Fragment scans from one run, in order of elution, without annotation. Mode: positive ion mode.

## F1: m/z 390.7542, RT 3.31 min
244.1391 = 1000
70.0676 = 573
84.0840 = 386
147.0822 = 252
129.1073 = 246
86.1000 = 163
341.2320 = 145
72.0833 = 145
183.1563 = 145
211.1529 = 141
245.1417 = 125
130.0551 = 124
341.2679 = 105
110.0755 = 95
169.1409 = 88
227.1118 = 77
197.1730 = 76
181.1410 = 70
185.1723 = 56
115.0917 = 53
116.0754 = 45
213.1685 = 44
120.0858 = 44
84.0483 = 41
101.0752 = 41
210.1688 = 38
197.1364 = 37
341.7344 = 37

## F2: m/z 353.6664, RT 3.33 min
70.0678 = 1000
251.1317 = 529
84.0477 = 517
106.0543 = 510
104.0571 = 352
212.1483 = 351
120.0854 = 316
217.0911 = 284
101.0748 = 258
86.0997 = 246
279.1287 = 238
323.1850 = 185
129.1074 = 180
110.0760 = 173
206.1083 = 172
115.0911 = 165
223.1262 = 161
84.0844 = 89
116.0750 = 80
199.0799 = 76
195.1210 = 74
126.0601 = 70
252.1339 = 70
72.0837 = 69
130.0701 = 68
167.1247 = 67
132.0859 = 61
98.0641 = 56

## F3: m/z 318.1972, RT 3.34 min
86.0998 = 1000
110.0757 = 767
159.0983 = 513
301.1675 = 310
70.0680 = 255
129.1075 = 234
132.0862 = 204
318.1985 = 195
302.1642 = 183
144.0867 = 140
84.0841 = 128
116.0748 = 115
130.0705 = 102
170.0668 = 97
253.1412 = 82
127.0918 = 76
235.1292 = 75
188.0785 = 74
87.1030 = 74
175.0965 = 68
72.0835 = 63
171.1196 = 62
111.0781 = 55
120.0861 = 54
157.1400 = 52
160.1007 = 51
156.0838 = 50
69.0720 = 46

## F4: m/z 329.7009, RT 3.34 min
70.0678 = 1000
127.0916 = 611
155.0877 = 405
120.0855 = 314
314.0107 = 291
86.0998 = 251
147.1188 = 227
84.0839 = 227
301.2022 = 224
72.0836 = 216
268.0031 = 204
295.9991 = 173
183.1565 = 169
129.1078 = 158
217.1424 = 145
110.0758 = 144
130.0915 = 133
252.9792 = 126
245.1401 = 121
116.0746 = 110
235.0217 = 97
244.1386 = 96
302.1630 = 82
171.1560 = 77
211.1519 = 71
301.7025 = 69
185.1716 = 66
143.1236 = 63

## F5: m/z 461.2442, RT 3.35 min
229.1641 = 1000
70.0679 = 240
157.1036 = 188
110.0757 = 127
230.1676 = 124
205.1090 = 87
251.1607 = 56
101.0750 = 50
223.1648 = 48
233.1050 = 42
178.1414 = 37
104.0570 = 32
113.0755 = 21
74.0628 = 18
183.1571 = 18
112.0802 = 14
158.1069 = 14
71.0712 = 11

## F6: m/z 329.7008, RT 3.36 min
70.0677 = 1000
127.0917 = 588
155.0880 = 438
120.0855 = 318
86.0998 = 266
301.2012 = 259
84.0841 = 212
314.0097 = 209
147.1188 = 206
183.1569 = 181
129.1079 = 170
130.0915 = 166
245.1397 = 140
72.0834 = 136
268.0027 = 131
252.9796 = 125
217.1425 = 116
110.0758 = 109
295.9990 = 107
302.1623 = 87
116.0752 = 80
301.7029 = 78
244.1393 = 72
235.0219 = 67
71.0713 = 65
260.2079 = 63
156.0901 = 58
185.1734 = 56

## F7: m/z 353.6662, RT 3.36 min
70.0679 = 1000
84.0477 = 581
251.1323 = 508
106.0544 = 506
104.0574 = 357
212.1483 = 298
217.0907 = 275
120.0858 = 273
86.0996 = 263
206.1090 = 241
101.0751 = 236
110.0752 = 214
279.1284 = 211
129.1082 = 186
223.1265 = 147
323.1842 = 135
115.0909 = 133
84.0844 = 124
226.1272 = 90
116.0749 = 89
252.1343 = 83
98.0642 = 80
71.0716 = 77
126.0601 = 76
195.1209 = 75
132.0864 = 69
130.0711 = 63
314.1494 = 54

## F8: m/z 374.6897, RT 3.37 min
244.1760 = 1000
167.0885 = 893
70.0679 = 589
233.1053 = 471
185.1000 = 346
147.1191 = 302
245.1591 = 262
217.1429 = 245
215.0941 = 210
245.1769 = 173
104.0572 = 167
129.1077 = 166
84.0844 = 163
84.0479 = 161
130.0917 = 159
243.0901 = 153
120.0858 = 153
261.1015 = 131
102.0592 = 130
340.1469 = 110
122.0653 = 101
226.1647 = 92
168.0917 = 87
140.0766 = 69
365.6991 = 55
234.1085 = 53
94.0691 = 43
218.1463 = 41

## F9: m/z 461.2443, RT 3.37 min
229.1644 = 1000
70.0679 = 210
157.1037 = 155
110.0757 = 153
230.1677 = 117
251.1610 = 77
205.1093 = 76
223.1650 = 65
178.1414 = 42
233.1053 = 42
101.0750 = 38
104.0571 = 27
183.1571 = 18
74.0629 = 15
113.0756 = 15
158.1071 = 12
433.3105 = 12
112.0801 = 11
86.0999 = 11

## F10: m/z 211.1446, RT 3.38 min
70.0679 = 1000
154.0804 = 874
86.1000 = 733
183.1570 = 493
98.0642 = 476
138.1335 = 402
114.0962 = 236
155.1602 = 142
153.0726 = 108
155.0855 = 99
164.0237 = 69
71.0715 = 58
127.0915 = 52
184.1602 = 49
139.1361 = 47
137.0780 = 47
167.0667 = 46
99.0685 = 42
72.0473 = 41
112.0310 = 41
69.0723 = 41
87.1037 = 36
110.0644 = 33
126.0835 = 33
194.1255 = 31

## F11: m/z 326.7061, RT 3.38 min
244.1395 = 1000
70.0679 = 685
185.1727 = 566
86.1001 = 359
72.0835 = 307
213.1690 = 270
147.0827 = 251
169.1407 = 219
130.0553 = 172
227.1128 = 143
197.1368 = 137
245.1427 = 126
310.2258 = 115
84.0477 = 75
186.1757 = 66
127.0919 = 50
155.0881 = 47
183.1569 = 45
120.0857 = 44
84.0842 = 39
110.0760 = 38
71.0710 = 37
301.2016 = 35
115.0910 = 35
198.1378 = 33
211.1535 = 33
116.0755 = 32
87.1037 = 32

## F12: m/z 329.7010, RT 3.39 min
70.0680 = 1000
127.0919 = 665
155.0882 = 452
120.0860 = 329
86.0999 = 289
301.2014 = 274
147.1195 = 248
84.0842 = 217
130.0918 = 208
314.0114 = 205
183.1570 = 196
129.1078 = 160
72.0837 = 148
245.1392 = 146
217.1436 = 133
116.0755 = 129
252.9795 = 118
110.0757 = 99
244.1399 = 96
301.7042 = 91
268.0045 = 87
302.1635 = 79
71.0712 = 77
260.2083 = 64
211.1543 = 63
128.0949 = 53
143.1238 = 52
185.1728 = 49

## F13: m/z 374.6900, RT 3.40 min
244.1761 = 1000
167.0887 = 917
70.0680 = 583
233.1055 = 477
185.1001 = 346
147.1191 = 313
245.1592 = 266
217.1431 = 256
215.0941 = 222
245.1774 = 171
129.1078 = 167
130.0920 = 162
84.0844 = 161
243.0903 = 161
104.0573 = 159
120.0858 = 153
84.0479 = 149
102.0592 = 127
261.1017 = 126
340.1472 = 119
122.0652 = 103
226.1648 = 93
168.0918 = 93
140.0766 = 68
365.6991 = 56
234.1083 = 55
94.0691 = 40
218.1465 = 38

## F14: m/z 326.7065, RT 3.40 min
244.1399 = 1000
70.0681 = 651
185.1729 = 554
86.1000 = 345
72.0838 = 296
147.0828 = 228
213.1693 = 214
169.1409 = 208
130.0553 = 179
227.1130 = 135
197.1373 = 121
245.1431 = 120
310.2261 = 110
84.0479 = 81
186.1761 = 56
127.0925 = 43
183.1572 = 41
115.0916 = 40
211.1539 = 38
84.0847 = 37
155.0883 = 35
116.0757 = 34
120.0865 = 34
214.1726 = 32
71.0714 = 30
110.0755 = 28
198.1364 = 28
101.0755 = 27

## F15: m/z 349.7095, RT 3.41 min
70.0683 = 1000
143.1240 = 896
110.0759 = 539
217.1284 = 455
72.0839 = 438
183.1575 = 427
171.1205 = 408
312.2058 = 312
86.0999 = 273
211.1535 = 186
318.1808 = 159
156.0836 = 144
129.1077 = 135
171.1569 = 128
120.0853 = 96
116.0759 = 95
191.1374 = 81
199.1170 = 77
256.1626 = 76
218.1315 = 73
84.0840 = 73
249.1419 = 72
120.0713 = 67
184.1609 = 63
201.1327 = 60
74.0626 = 57
313.2093 = 56
294.1965 = 51

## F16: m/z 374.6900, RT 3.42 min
244.1764 = 1000
167.0889 = 889
70.0681 = 576
233.1058 = 465
185.1003 = 350
147.1193 = 305
245.1594 = 258
217.1433 = 257
215.0943 = 214
243.0905 = 163
129.1079 = 161
130.0920 = 159
104.0573 = 155
84.0845 = 152
84.0480 = 149
245.1778 = 144
120.0861 = 141
261.1020 = 127
102.0594 = 124
340.1475 = 124
122.0653 = 101
226.1653 = 87
168.0921 = 86
140.0768 = 69
365.6994 = 59
234.1087 = 54
94.0693 = 41
218.1465 = 38

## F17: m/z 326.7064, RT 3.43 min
244.1400 = 1000
70.0681 = 616
185.1731 = 537
86.1003 = 343
72.0838 = 310
213.1690 = 267
147.0826 = 217
169.1410 = 207
130.0555 = 162
227.1126 = 140
197.1371 = 134
245.1428 = 130
310.2263 = 103
84.0479 = 67
186.1763 = 65
214.1717 = 37
115.0914 = 33
183.1577 = 33
120.0864 = 31
127.0913 = 28
71.0718 = 28
211.1527 = 25
311.2297 = 25
116.0758 = 24
110.0760 = 23
101.0750 = 23
170.1440 = 22
198.1395 = 22

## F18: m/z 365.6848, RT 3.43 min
167.0889 = 1000
70.0682 = 890
244.1764 = 832
110.0760 = 369
86.1001 = 362
129.1077 = 287
147.1198 = 283
245.1587 = 261
84.0843 = 243
217.1437 = 224
120.0861 = 203
215.0944 = 176
130.0918 = 135
116.0761 = 130
155.0886 = 130
104.0581 = 124
340.1482 = 111
127.0922 = 109
72.0837 = 105
243.0916 = 105
226.1641 = 91
168.0908 = 89
84.0480 = 79
122.0649 = 74
171.1194 = 56
183.1201 = 50

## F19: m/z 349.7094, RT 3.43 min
143.1240 = 1000
70.0680 = 868
110.0759 = 508
171.1202 = 451
72.0839 = 431
217.1281 = 426
183.1570 = 410
86.1002 = 333
312.2053 = 293
211.1539 = 177
318.1811 = 154
116.0753 = 143
120.0856 = 114
120.0704 = 110
256.1626 = 95
129.1078 = 93
144.1266 = 90
201.1322 = 84
171.1561 = 81
249.1404 = 81
199.1163 = 76
294.1920 = 68
313.2097 = 66
156.0834 = 60
191.1375 = 59
84.0842 = 58
330.2057 = 54
268.1774 = 49

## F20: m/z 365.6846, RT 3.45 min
167.0888 = 1000
70.0680 = 948
244.1771 = 745
86.1003 = 405
110.0762 = 403
129.1078 = 307
217.1436 = 303
147.1198 = 277
245.1615 = 263
84.0845 = 249
215.0950 = 243
120.0861 = 219
130.0920 = 162
116.0758 = 133
243.0920 = 120
127.0921 = 116
340.1487 = 116
104.0575 = 115
155.0882 = 112
168.0914 = 105
72.0843 = 90
84.0481 = 82
226.1642 = 72
169.1413 = 66
183.1224 = 62
175.0986 = 61
71.0710 = 61
122.0655 = 60

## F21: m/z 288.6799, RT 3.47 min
110.0763 = 1000
116.0758 = 740
251.1616 = 444
70.0682 = 332
223.1656 = 288
178.1421 = 236
86.1002 = 177
111.0790 = 73
252.1647 = 61
95.0647 = 48
117.0790 = 46
224.1685 = 37
83.0641 = 37
93.0490 = 37
138.0724 = 34
161.1163 = 27
179.1454 = 27
206.1383 = 25
217.1594 = 22
183.1576 = 18
71.0716 = 16
181.1170 = 13
211.1538 = 12
155.1003 = 11
87.1037 = 11

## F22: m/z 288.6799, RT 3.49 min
110.0763 = 1000
116.0758 = 755
251.1618 = 460
70.0682 = 340
223.1657 = 297
178.1422 = 239
86.1003 = 184
111.0790 = 79
252.1648 = 67
117.0792 = 50
95.0647 = 47
83.0641 = 39
93.0490 = 38
224.1687 = 38
138.0724 = 37
179.1454 = 29
161.1163 = 29
206.1384 = 23
217.1595 = 23
183.1576 = 19
71.0716 = 16
211.1539 = 14
181.1170 = 13
155.0999 = 12
87.1037 = 12
107.0651 = 10

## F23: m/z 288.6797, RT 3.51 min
110.0763 = 1000
116.0758 = 742
251.1618 = 458
70.0682 = 332
223.1657 = 291
178.1422 = 237
86.1003 = 179
111.0791 = 79
252.1651 = 65
117.0791 = 49
95.0647 = 48
93.0490 = 39
224.1689 = 38
83.0642 = 37
138.0725 = 35
179.1453 = 29
161.1163 = 28
206.1384 = 23
217.1598 = 22
183.1577 = 18
71.0715 = 17
211.1536 = 14
181.1171 = 14
155.1000 = 12
87.1038 = 11

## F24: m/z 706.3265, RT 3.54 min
428.2348 = 1000
331.1772 = 583
226.1292 = 264
251.1333 = 256
429.2380 = 205
70.0683 = 143
217.0928 = 104
234.1194 = 102
332.1802 = 94
216.1083 = 93
323.1873 = 89
279.1300 = 83
195.1221 = 82
314.1500 = 72
126.0606 = 65
101.0753 = 57
341.1984 = 55
198.1334 = 53
206.1092 = 48
120.0864 = 45
167.1256 = 38
104.0576 = 36
227.1323 = 36
252.1365 = 35
98.0650 = 32
313.1660 = 30
244.1407 = 28
305.1754 = 28

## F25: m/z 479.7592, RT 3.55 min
244.1774 = 1000
167.0894 = 627
374.7067 = 587
211.1543 = 565
365.7006 = 318
185.1005 = 317
233.1067 = 309
375.2082 = 248
70.0684 = 246
217.1440 = 222
147.1197 = 165
366.2025 = 158
245.1795 = 134
391.2531 = 123
245.1608 = 108
129.1085 = 101
226.1664 = 97
245.1409 = 96
375.7080 = 92
261.1026 = 89
104.0578 = 87
212.1572 = 81
215.0956 = 81
243.0914 = 76
102.0596 = 64
84.0845 = 61
366.7023 = 55
168.0926 = 53

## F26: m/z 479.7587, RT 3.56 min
244.1773 = 1000
374.7067 = 601
211.1544 = 590
167.0896 = 587
365.7014 = 333
185.1010 = 331
375.2084 = 283
233.1066 = 283
217.1441 = 238
70.0684 = 227
147.1201 = 169
366.2027 = 154
245.1799 = 150
245.1621 = 129
226.1660 = 115
391.2531 = 108
245.1403 = 105
129.1085 = 102
261.1030 = 95
212.1580 = 92
375.7082 = 86
243.0924 = 80
104.0577 = 76
102.0598 = 62
84.0847 = 59
215.0953 = 59
366.7035 = 58
130.0928 = 56

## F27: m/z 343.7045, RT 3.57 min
70.0682 = 1000
86.1006 = 735
127.0926 = 604
155.0892 = 595
213.1701 = 522
185.1730 = 339
229.1657 = 306
120.0868 = 241
183.1579 = 224
116.0761 = 170
175.1282 = 161
211.1542 = 108
72.0845 = 105
302.1639 = 96
274.1679 = 83
315.2078 = 79
217.1440 = 73
231.1824 = 72
84.0854 = 70
110.0761 = 64
214.1728 = 64
129.1091 = 63
71.0717 = 61
315.7101 = 55

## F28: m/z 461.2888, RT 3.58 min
110.0768 = 1000
251.1629 = 420
223.1665 = 353
178.1427 = 274
229.1659 = 110
70.0686 = 84
138.0734 = 61
433.3143 = 60
111.0798 = 58
86.1005 = 53
252.1648 = 51
224.1707 = 44
183.1587 = 41
206.1404 = 39
179.1467 = 31
93.0494 = 24
83.0649 = 24
211.1541 = 23
330.2082 = 22
157.1050 = 19
95.0653 = 17
230.1698 = 16
120.0870 = 16
348.2202 = 15
234.1362 = 13
263.1521 = 13
434.3148 = 12
233.1516 = 11

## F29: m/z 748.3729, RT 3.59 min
244.1775 = 1000
217.1441 = 342
261.1030 = 243
233.1071 = 174
70.0684 = 162
147.1202 = 128
226.1661 = 122
245.1808 = 116
746.3915 = 115
245.1407 = 104
129.1086 = 78
488.3115 = 70
185.1011 = 64
391.2536 = 58
218.1474 = 48
358.1620 = 48
84.0849 = 38
167.0895 = 37
262.1062 = 29
340.1497 = 28
116.0767 = 27
259.0876 = 25
130.0926 = 23
101.1127 = 22
244.1408 = 21
243.0920 = 20
489.3141 = 20
246.1443 = 19

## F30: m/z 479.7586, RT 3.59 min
244.1776 = 1000
374.7072 = 575
167.0895 = 561
211.1546 = 559
365.7017 = 329
185.1012 = 322
233.1071 = 276
70.0685 = 271
217.1441 = 249
375.2088 = 246
147.1200 = 173
245.1798 = 152
366.2026 = 138
245.1611 = 120
129.1084 = 117
245.1411 = 113
391.2540 = 110
226.1669 = 108
261.1039 = 106
375.7080 = 101
104.0575 = 84
243.0923 = 81
215.0956 = 80
102.0598 = 69
212.1571 = 68
168.0927 = 65
84.0848 = 63
133.0676 = 59

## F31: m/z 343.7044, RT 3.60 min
70.0684 = 1000
127.0930 = 698
155.0890 = 511
86.1005 = 496
120.0870 = 248
183.1579 = 240
213.1702 = 237
175.1274 = 196
116.0766 = 188
229.1668 = 156
185.1755 = 149
315.2091 = 120
110.0764 = 114
84.0845 = 101
72.0836 = 95
302.1649 = 92
129.1085 = 91
211.1550 = 74
217.1439 = 73
215.1475 = 72
274.1691 = 68
156.0919 = 63
128.0967 = 59
158.0990 = 54
112.0919 = 52

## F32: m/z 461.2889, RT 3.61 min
110.0767 = 1000
251.1630 = 423
223.1666 = 390
178.1428 = 265
229.1660 = 85
70.0686 = 84
433.3142 = 66
111.0795 = 60
138.0729 = 58
252.1656 = 56
224.1699 = 50
86.1007 = 47
206.1392 = 44
183.1584 = 44
179.1463 = 32
83.0643 = 31
93.0492 = 31
330.2100 = 23
95.0652 = 20
211.1545 = 19
157.1048 = 17
348.2198 = 16
120.0870 = 15
129.1092 = 14
230.1697 = 14
434.3173 = 14
72.0843 = 13
166.0703 = 13

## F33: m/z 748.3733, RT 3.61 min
244.1779 = 1000
217.1442 = 326
261.1032 = 263
70.0683 = 182
233.1070 = 172
226.1668 = 137
245.1410 = 130
147.1203 = 125
245.1807 = 121
129.1086 = 87
746.3924 = 83
185.1016 = 73
244.1420 = 66
391.2531 = 64
488.3116 = 61
358.1615 = 50
218.1476 = 47
167.0896 = 41
84.0851 = 36
340.1503 = 32
116.0764 = 29
262.1070 = 28
227.1688 = 26
120.0871 = 25
130.0924 = 25
101.1121 = 21
227.1510 = 20
489.3152 = 19

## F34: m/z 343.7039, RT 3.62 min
70.0684 = 1000
127.0926 = 787
155.0894 = 705
86.1006 = 390
120.0864 = 350
175.1279 = 237
183.1586 = 210
116.0762 = 167
229.1664 = 152
110.0770 = 123
213.1695 = 122
211.1542 = 94
302.1655 = 90
185.1725 = 80
315.2076 = 76
156.0907 = 74
158.1000 = 73
84.0857 = 68
274.1718 = 63
72.0838 = 59
243.1476 = 56
71.0715 = 51
213.0963 = 51
271.1886 = 47
84.0480 = 47
230.1248 = 44

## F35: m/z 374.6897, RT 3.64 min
244.1779 = 1000
167.0897 = 919
70.0685 = 689
233.1072 = 472
185.1014 = 353
147.1201 = 294
245.1610 = 268
217.1444 = 258
120.0867 = 225
215.0958 = 223
84.0849 = 181
243.0922 = 177
129.1089 = 172
84.0485 = 162
130.0927 = 159
104.0579 = 147
102.0601 = 137
261.1041 = 122
122.0660 = 108
340.1497 = 99
226.1664 = 83
168.0929 = 82
116.0762 = 81
140.0777 = 68
234.1107 = 52
94.0698 = 51
86.1009 = 50
365.7017 = 43

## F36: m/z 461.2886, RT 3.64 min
110.0766 = 1000
251.1629 = 487
223.1666 = 384
178.1428 = 282
70.0684 = 89
229.1664 = 81
252.1663 = 73
433.3144 = 67
111.0797 = 58
183.1586 = 53
138.0729 = 52
206.1392 = 49
224.1697 = 44
86.1005 = 43
330.2096 = 31
83.0643 = 29
179.1459 = 28
348.2197 = 24
93.0495 = 24
434.3156 = 20
95.0648 = 19
324.2440 = 18
211.1549 = 15
120.0869 = 15
157.1060 = 13
166.0697 = 13
150.0662 = 12
129.1083 = 12

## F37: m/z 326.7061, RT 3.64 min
244.1415 = 1000
70.0684 = 573
185.1741 = 514
86.1006 = 330
72.0842 = 292
213.1704 = 247
147.0835 = 229
169.1418 = 200
130.0562 = 154
227.1140 = 129
245.1445 = 122
197.1384 = 114
310.2280 = 109
84.0484 = 78
186.1777 = 61
170.0685 = 40
214.1740 = 34
116.0766 = 30
115.0925 = 30
211.1549 = 30
71.0713 = 29
198.1391 = 28
84.0850 = 27
101.0760 = 25
183.1587 = 25
311.2300 = 23
191.1563 = 23
87.1043 = 22

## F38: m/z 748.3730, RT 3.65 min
244.1780 = 1000
217.1449 = 299
261.1039 = 264
70.0685 = 212
244.1415 = 170
245.1420 = 158
233.1068 = 157
226.1666 = 136
245.1807 = 135
147.1201 = 101
129.1084 = 94
746.3961 = 90
185.1016 = 81
488.3127 = 61
391.2536 = 60
358.1645 = 49
745.4288 = 44
167.0895 = 43
218.1477 = 42
233.1399 = 39
227.1152 = 38
116.0766 = 37
84.0848 = 36
147.0832 = 34
243.0905 = 32
101.1128 = 27
263.1512 = 27
130.0928 = 27

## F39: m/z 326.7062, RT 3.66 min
244.1416 = 1000
70.0684 = 683
185.1742 = 554
86.1006 = 341
72.0842 = 321
213.1706 = 276
147.0838 = 261
169.1422 = 201
130.0565 = 188
227.1142 = 155
197.1383 = 136
245.1444 = 132
310.2284 = 119
84.0485 = 90
186.1774 = 68
170.0692 = 41
115.0922 = 35
71.0719 = 34
214.1740 = 33
84.0849 = 32
183.1586 = 31
311.2310 = 31
116.0761 = 30
101.0763 = 29
132.0874 = 29
211.1550 = 28
198.1373 = 26
120.0865 = 25

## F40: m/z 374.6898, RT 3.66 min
244.1784 = 1000
167.0902 = 873
70.0685 = 759
233.1075 = 481
185.1015 = 325
120.0868 = 289
147.1204 = 285
217.1451 = 278
245.1612 = 251
215.0962 = 196
104.0582 = 167
84.0485 = 163
243.0927 = 163
84.0850 = 162
129.1087 = 150
102.0604 = 147
130.0931 = 139
116.0768 = 134
261.1037 = 126
122.0665 = 113
86.1006 = 99
340.1507 = 98
226.1671 = 94
168.0930 = 89
229.1676 = 77
140.0776 = 64
261.1733 = 56
218.1485 = 53

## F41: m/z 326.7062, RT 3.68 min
244.1420 = 1000
70.0685 = 685
185.1746 = 555
86.1009 = 335
72.0843 = 322
213.1706 = 265
147.0840 = 250
169.1422 = 222
130.0563 = 174
227.1147 = 142
197.1388 = 125
310.2287 = 118
245.1449 = 113
84.0488 = 88
186.1774 = 67
214.1743 = 36
115.0920 = 36
71.0720 = 36
101.0763 = 32
116.0765 = 32
211.1554 = 31
84.0849 = 28
198.1376 = 28
170.0689 = 28
183.1590 = 25
311.2310 = 23
170.1460 = 22
87.1038 = 22

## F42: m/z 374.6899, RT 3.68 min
244.1782 = 1000
167.0900 = 939
70.0685 = 921
233.1079 = 432
185.1018 = 402
120.0869 = 364
147.1203 = 327
217.1449 = 299
245.1609 = 253
215.0960 = 221
129.1087 = 203
243.0935 = 199
84.0485 = 195
84.0848 = 185
116.0762 = 182
104.0582 = 182
130.0930 = 175
102.0601 = 143
86.1008 = 135
261.1050 = 119
226.1659 = 102
229.1661 = 98
168.0932 = 91
122.0663 = 89
110.0771 = 78
340.1512 = 76
261.1733 = 71
140.0780 = 65

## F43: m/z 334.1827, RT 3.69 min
70.0685 = 1000
156.0850 = 871
110.0769 = 726
127.0930 = 689
116.0765 = 538
155.0898 = 487
120.0868 = 299
86.1009 = 278
305.6869 = 240
225.1110 = 126
306.1889 = 97
157.0890 = 83
217.1447 = 77
269.1753 = 76
183.1590 = 70
129.1085 = 64
197.1137 = 62
111.0811 = 56
71.0720 = 56
245.1427 = 54
104.0579 = 53
302.1672 = 52
128.0962 = 48
166.0704 = 47
175.0987 = 36
84.0852 = 35
208.0840 = 34
231.1368 = 34

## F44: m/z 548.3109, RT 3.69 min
286.1910 = 1000
70.0684 = 393
183.1586 = 346
136.0828 = 265
287.1943 = 152
211.1550 = 116
86.1007 = 87
235.1558 = 71
189.1332 = 67
229.1665 = 57
300.2077 = 45
244.1425 = 44
184.1618 = 38
72.0844 = 38
110.0766 = 38
263.1518 = 36
233.1413 = 32
376.2042 = 30
129.1086 = 28
261.1368 = 26
360.2120 = 22
377.2112 = 22
320.1782 = 21
116.0753 = 21
212.1585 = 20
169.1418 = 20
473.3001 = 18
242.1624 = 17

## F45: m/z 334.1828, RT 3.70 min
156.0850 = 1000
70.0686 = 999
110.0770 = 875
127.0930 = 737
155.0897 = 612
116.0768 = 511
120.0867 = 324
305.6877 = 270
86.1010 = 211
217.1452 = 112
225.1101 = 108
306.1884 = 102
157.0875 = 94
269.1753 = 86
183.1588 = 75
111.0804 = 72
302.1667 = 58
245.1412 = 56
128.0973 = 56
274.1699 = 56
71.0723 = 48
129.1096 = 47
325.6859 = 45
197.1145 = 42
84.0849 = 39
229.1667 = 37
166.0697 = 34
95.0657 = 34

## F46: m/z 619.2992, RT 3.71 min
341.2001 = 1000
244.1423 = 705
70.0688 = 238
286.1913 = 214
183.1590 = 211
342.2032 = 162
147.0843 = 133
251.1343 = 130
104.0581 = 106
211.1557 = 93
245.1442 = 91
617.3608 = 71
185.1012 = 57
217.1454 = 54
126.0620 = 48
206.1106 = 48
127.0933 = 46
120.0875 = 45
86.1009 = 40
227.1155 = 39
343.2131 = 39
155.0902 = 39
195.1230 = 38
130.0567 = 36
360.2108 = 34
279.1314 = 32
316.2029 = 30
376.1893 = 28

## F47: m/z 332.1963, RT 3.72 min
70.0686 = 1000
156.0851 = 952
110.0770 = 766
127.0932 = 715
155.0898 = 539
116.0766 = 431
120.0870 = 333
305.6884 = 289
86.1008 = 165
225.1105 = 163
217.1455 = 124
269.1756 = 91
245.1402 = 90
306.1884 = 81
183.1590 = 75
302.1664 = 66
72.0844 = 65
166.0704 = 53
325.6861 = 52
274.1716 = 45
257.1574 = 43
197.1134 = 42
157.0867 = 40
208.0826 = 39
129.1098 = 34
111.0804 = 32
95.0656 = 31
71.0715 = 31

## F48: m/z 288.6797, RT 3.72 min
110.0771 = 1000
116.0766 = 760
251.1636 = 492
70.0687 = 358
223.1672 = 319
178.1435 = 250
86.1009 = 189
111.0799 = 81
252.1664 = 72
117.0799 = 54
95.0653 = 51
93.0496 = 42
83.0647 = 41
224.1706 = 40
138.0734 = 35
161.1173 = 32
179.1465 = 31
206.1399 = 25
217.1615 = 23
183.1590 = 19
71.0721 = 19
211.1552 = 15
181.1181 = 15
155.1010 = 12
87.1043 = 12
107.0660 = 11
234.1363 = 10

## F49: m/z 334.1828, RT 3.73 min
70.0687 = 1000
156.0851 = 978
110.0771 = 791
127.0932 = 695
155.0897 = 545
120.0870 = 329
116.0768 = 327
305.6880 = 272
86.1010 = 175
217.1449 = 123
306.1888 = 110
225.1105 = 94
269.1755 = 70
183.1583 = 65
157.0882 = 65
302.1667 = 61
245.1416 = 56
111.0800 = 53
128.0965 = 51
71.0723 = 51
274.1704 = 39
104.0580 = 36
325.6871 = 35
257.1597 = 35
166.0702 = 30
129.1086 = 27
95.0653 = 27
208.0832 = 26

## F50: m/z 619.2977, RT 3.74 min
341.2005 = 1000
244.1423 = 701
70.0687 = 215
147.0841 = 160
183.1591 = 157
342.2031 = 149
251.1346 = 128
245.1447 = 112
286.1910 = 109
617.3602 = 81
104.0585 = 66
211.1555 = 66
217.1449 = 64
126.0618 = 52
155.0897 = 48
206.1101 = 46
120.0875 = 45
316.2041 = 43
130.0567 = 39
343.2149 = 36
127.0935 = 31
185.1017 = 31
86.1010 = 31
227.1153 = 31
376.1895 = 31
360.2117 = 29
195.1229 = 27
252.1398 = 21

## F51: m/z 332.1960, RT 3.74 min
70.0686 = 1000
156.0854 = 835
110.0772 = 716
127.0932 = 646
155.0898 = 478
116.0766 = 424
120.0869 = 272
305.6877 = 237
225.1104 = 156
86.1007 = 129
245.1393 = 106
217.1455 = 103
269.1757 = 88
306.1888 = 58
183.1595 = 51
72.0841 = 48
208.0833 = 48
166.0698 = 48
274.1693 = 46
197.1136 = 45
302.1655 = 45
157.0885 = 42
71.0722 = 41
129.1088 = 36
152.0906 = 35
128.0961 = 34
95.0650 = 34
167.1012 = 33

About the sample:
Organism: Burkholderia
Acquired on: impact
Extract: solid-phase extraction
Strain: Burkholderia cenocepacia J2315
Genotype: wild type
Medium: LB
Study: Burkholderia trimethoprim LB
Accession: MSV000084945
